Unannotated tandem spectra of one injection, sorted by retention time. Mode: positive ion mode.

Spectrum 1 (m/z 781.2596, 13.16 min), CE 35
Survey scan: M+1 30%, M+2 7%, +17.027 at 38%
mass: 516.855 528.889 597.172 620.460 624.420 628.251 655.891 662.343 680.330 690.771 697.354 698.581 710.060 727.380 744.073 749.707 757.327 759.754
rel. int.: 36 25 32 44 35 49 100 28 26 50 41 61 66 33 43 46 48 38

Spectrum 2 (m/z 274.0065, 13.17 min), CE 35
mass: 145.080 177.122 185.984 189.164 202.057 210.194 211.216 218.212 228.088 230.181 232.936 242.200 245.060 246.016 250.723 255.984 258.116 265.057
rel. int.: 14 12 11 11 13 21 13 13 80 24 74 19 12 33 23 100 16 31

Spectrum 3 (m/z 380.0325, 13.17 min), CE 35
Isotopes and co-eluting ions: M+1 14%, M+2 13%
mass: 310.049 311.913
rel. int.: 1 100

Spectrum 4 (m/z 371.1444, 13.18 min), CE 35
mass: 192.129 209.172 251.117 280.127 298.191 324.976 335.116 336.200 353.032 354.047 355.056
rel. int.: 12 62 2 7 2 1 12 6 100 5 15

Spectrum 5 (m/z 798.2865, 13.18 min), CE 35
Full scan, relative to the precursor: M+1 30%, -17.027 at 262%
mass: 436.018 444.501 498.425 628.178 653.421 659.138 663.133 693.355 707.379 741.374 761.692 780.121
rel. int.: 9 21 29 27 45 28 23 100 20 52 11 98

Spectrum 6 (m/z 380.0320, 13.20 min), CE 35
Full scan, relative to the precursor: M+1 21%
mass: 311.940
rel. int.: 100

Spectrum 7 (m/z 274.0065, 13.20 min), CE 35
mass: 143.007 163.214 165.192 185.922 186.901 202.249 210.055 211.008 214.165 228.088 230.110 232.964 244.246 246.181 256.111 258.966 265.107 266.958
rel. int.: 6 8 6 18 12 9 12 5 22 33 8 80 5 27 100 21 13 5

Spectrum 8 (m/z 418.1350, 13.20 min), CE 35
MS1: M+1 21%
mass: 134.127 136.166 152.172 170.130 257.155 332.228 338.192 342.260 352.068 356.162 374.225 398.941 400.113
rel. int.: 4 1 14 21 2 26 5 2 6 40 100 1 52

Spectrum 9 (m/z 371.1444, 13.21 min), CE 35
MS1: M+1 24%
mass: 129.138 192.109 209.130 251.187 280.233 281.344 298.214 325.160 327.335 328.827 329.917 335.225 336.071 343.898 348.286 353.002 354.005 355.097
rel. int.: 1 10 68 5 5 1 2 2 2 2 2 11 6 1 1 100 4 56

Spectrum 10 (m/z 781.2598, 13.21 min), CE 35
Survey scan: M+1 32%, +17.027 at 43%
mass: 397.262 421.190 440.969 459.370 484.075 617.673 618.710 665.453 690.224 697.468 698.672 722.401 756.819
rel. int.: 32 8 47 16 100 20 9 26 25 27 17 20 48

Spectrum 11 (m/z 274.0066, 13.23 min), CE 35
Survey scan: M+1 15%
mass: 123.094 161.192 186.058 201.921 203.103 204.027 214.057 217.180 217.989 226.009 227.962 232.919 244.040 246.059 251.050 255.099 256.090 265.190
rel. int.: 8 17 13 11 17 8 14 15 13 17 50 52 20 35 14 41 100 17

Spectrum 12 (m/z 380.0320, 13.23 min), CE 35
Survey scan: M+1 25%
mass: 309.988 311.881
rel. int.: 2 100

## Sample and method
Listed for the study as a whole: Allium tuberosum, Allium fistulosum x Allium tuberosum, Allium fistulosum, blank sample
Acquired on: LTQ-FT (Thermo Fisher Scientific)
Run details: tissue: leaf; organism: Allium tuberosum; cultivar: Kinumidori
Data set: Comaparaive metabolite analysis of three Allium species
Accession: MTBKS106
